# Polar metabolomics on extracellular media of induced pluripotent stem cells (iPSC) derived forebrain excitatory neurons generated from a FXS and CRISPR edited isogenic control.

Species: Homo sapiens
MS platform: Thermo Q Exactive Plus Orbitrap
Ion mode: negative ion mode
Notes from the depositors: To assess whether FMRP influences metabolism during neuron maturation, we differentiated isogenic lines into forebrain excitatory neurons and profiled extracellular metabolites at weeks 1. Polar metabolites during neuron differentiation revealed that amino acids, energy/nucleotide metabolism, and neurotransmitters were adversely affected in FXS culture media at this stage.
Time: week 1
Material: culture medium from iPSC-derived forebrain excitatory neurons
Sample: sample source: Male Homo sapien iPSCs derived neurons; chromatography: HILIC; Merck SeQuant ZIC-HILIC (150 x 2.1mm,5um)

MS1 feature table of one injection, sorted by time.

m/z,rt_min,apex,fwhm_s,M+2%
143.070,0.88,4.9e4,7,-
188.046,0.88,4.9e4,17,-
194.056,0.88,4.6e4,22,-
151.014,0.88,4.5e4,54,-
77.013,0.91,3.1e4,9,-
90.970,0.93,4.5e4,31,-
121.028,0.96,2.4e5,28,-
145.059,0.96,6.9e4,41,-
121.003,0.96,6.8e4,55,-
175.098,0.96,6.2e4,28,-
112.003,0.96,5.7e4,20,-
171.030,0.96,5.6e4,47,-
151.025,0.96,5.2e4,9,-
214.092,0.96,5.0e4,13,-
147.019,0.96,3.8e4,6,-
96.019,0.96,3.7e4,6,-
235.083,0.96,3.4e4,7,-
96.032,0.96,3.1e4,6,-
240.108,0.96,3.1e4,4,-
229.092,0.96,2.9e4,4,-
173.065,0.98,5.9e4,31,-
130.929,0.98,4.8e4,20,-
191.118,0.98,3.4e4,7,-
135.044,1.01,4.6e4,16,-
117.020,1.05,2.6e5,19,-
199.081,1.05,7.7e4,20,-
160.087,1.05,7.2e4,23,-
174.030,1.05,6.9e4,36,-
99.055,1.05,6.3e4,68,-
93.019,1.05,6.0e4,66,-
273.111,1.05,6.0e4,7,-
153.066,1.05,5.8e4,54,-
216.052,1.05,5.6e4,42,-
179.093,1.05,5.5e4,17,-
148.014,1.05,4.9e4,35,-
244.095,1.05,3.1e4,4,-
277.096,1.05,3.0e4,4,-
234.063,1.05,3.0e4,6,-
84.044,1.08,7.8e4,61,-
192.088,1.08,7.2e4,22,-
93.027,1.08,6.4e4,15,-
141.020,1.08,6.3e4,22,-
175.025,1.08,6.0e4,7,-
182.056,1.08,5.9e4,22,-
85.039,1.08,5.5e4,25,-
190.081,1.08,5.4e4,54,-
112.998,1.08,5.1e4,6,-
221.104,1.08,5.0e4,17,-
163.025,1.08,4.9e4,9,-
204.052,1.08,4.5e4,20,-
167.045,1.08,4.2e4,12,-
154.025,1.08,4.2e4,15,-
219.052,1.08,4.1e4,6,-
91.012,1.08,4.1e4,7,-
181.072,1.08,4.0e4,16,-
232.120,1.08,3.7e4,6,-
229.109,1.08,3.2e4,4,-
171.102,1.10,5.6e4,9,-
211.097,1.10,5.4e4,71,-
152.038,1.10,5.0e4,12,-
119.975,1.13,3.3e4,7,-
165.018,1.15,4.7e4,9,-
163.014,1.15,3.5e4,6,-
71.012,1.15,3.4e4,7,-
126.055,1.18,3.8e4,13,-
151.039,1.20,4.3e4,16,-
192.041,1.20,3.7e4,10,-
185.154,1.20,3.1e4,7,-
155.045,1.22,6.6e4,66,-
163.050,1.22,4.2e4,20,-
77.013,1.22,3.9e4,7,-
205.109,1.22,3.5e4,9,-
129.045,1.25,5.1e4,12,-
109.051,1.25,5.0e4,31,-
167.045,1.25,4.5e4,17,-
139.006,1.25,4.5e4,10,-
112.014,1.25,3.2e4,7,-
135.044,1.27,5.5e4,15,-
198.041,1.27,4.9e4,15,-
103.029,1.27,4.4e4,10,-
204.052,1.27,4.0e4,7,-
106.043,1.30,9.4e4,15,-
131.060,1.30,7.9e4,50,-
208.062,1.30,5.8e4,48,-
126.055,1.30,4.6e4,13,-
160.014,1.30,3.9e4,16,-
188.046,1.30,3.8e4,13,-
152.038,1.30,3.7e4,6,-
163.069,1.32,4.6e4,10,-
221.068,1.32,4.3e4,12,-
112.984,1.35,4.7e4,23,-
143.070,1.35,4.2e4,9,-
110.071,1.37,5.1e4,29,-
163.025,1.37,5.0e4,10,-
76.987,1.39,1.0e5,13,-
126.030,1.39,8.1e4,19,-
195.067,1.39,8.0e4,68,-
141.020,1.39,7.9e4,13,-
164.057,1.39,7.8e4,19,-
109.003,1.39,7.7e4,42,-
